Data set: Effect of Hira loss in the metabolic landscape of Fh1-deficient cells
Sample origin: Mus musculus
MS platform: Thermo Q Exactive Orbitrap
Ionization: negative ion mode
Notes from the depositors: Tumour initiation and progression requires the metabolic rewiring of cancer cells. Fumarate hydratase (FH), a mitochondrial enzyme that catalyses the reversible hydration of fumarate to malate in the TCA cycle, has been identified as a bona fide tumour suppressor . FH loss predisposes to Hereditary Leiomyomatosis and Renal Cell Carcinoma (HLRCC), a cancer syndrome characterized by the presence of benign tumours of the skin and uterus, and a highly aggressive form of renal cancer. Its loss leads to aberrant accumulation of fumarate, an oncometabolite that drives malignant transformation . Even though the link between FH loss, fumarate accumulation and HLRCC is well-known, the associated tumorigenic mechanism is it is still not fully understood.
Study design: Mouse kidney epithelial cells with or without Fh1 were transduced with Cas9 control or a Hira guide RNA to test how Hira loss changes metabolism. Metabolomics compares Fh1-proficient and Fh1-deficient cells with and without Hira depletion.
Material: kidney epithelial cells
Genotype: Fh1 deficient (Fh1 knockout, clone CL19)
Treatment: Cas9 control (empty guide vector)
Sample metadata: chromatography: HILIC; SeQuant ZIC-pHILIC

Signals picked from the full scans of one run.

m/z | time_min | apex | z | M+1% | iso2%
127.996 | 4.08 | 3.3e5 | - | - | -
314.728 | 4.08 | 1.7e5 | - | - | -
128.048 | 4.08 | 1.4e5 | - | - | -
117.056 | 4.08 | 1.0e5 | - | - | -
221.151 | 4.08 | 9.6e4 | - | - | -
360.715 | 4.08 | 9.6e4 | - | - | -
312.729 | 4.08 | 9.2e4 | - | - | -
191.020 | 4.08 | 8.7e4 | - | - | -
189.088 | 4.10 | 2.2e5 | - | - | -
215.838 | 4.10 | 1.3e5 | - | - | -
133.087 | 4.10 | 9.5e4 | - | - | -
316.727 | 4.10 | 9.3e4 | - | - | -
194.083 | 4.10 | 9.0e4 | - | - | -
112.024 | 4.10 | 7.7e4 | - | - | -
140.987 | 4.12 | 3.8e5 | - | - | -
317.080 | 4.12 | 2.2e5 | - | - | -
125.900 | 4.12 | 1.2e5 | - | - | -
226.013 | 4.12 | 9.9e4 | - | - | -
79.956 | 4.12 | 9.2e4 | - | - | -
99.022 | 4.12 | 7.2e4 | - | - | -
422.219 | 4.12 | 7.2e4 | - | - | -
270.779 | 4.12 | 6.9e4 | - | - | -
303.998 | 4.14 | 2.1e5 | - | - | -
140.036 | 4.14 | 9.1e4 | - | - | -
106.041 | 4.15 | 1.1e5 | - | - | -
294.120 | 4.15 | 7.0e4 | - | - | -
304.005 | 4.17 | 8.1e4 | - | - | -
253.051 | 4.19 | 2.2e5 | - | - | -
165.077 | 4.19 | 1.5e5 | - | - | -
195.045 | 4.23 | 1.5e5 | - | - | -
125.900 | 4.23 | 1.2e5 | - | - | -
130.095 | 4.23 | 1.1e5 | - | - | -
116.072 | 4.25 | 4.4e5 | - | - | -
185.093 | 4.25 | 1.1e5 | - | - | -
166.062 | 4.25 | 9.6e4 | - | - | -
178.072 | 4.27 | 2.3e5 | - | - | -
220.793 | 4.27 | 1.5e5 | - | - | -
130.051 | 4.27 | 1.5e5 | - | - | -
178.844 | 4.27 | 9.3e4 | - | - | -
344.151 | 4.27 | 8.4e4 | - | - | -
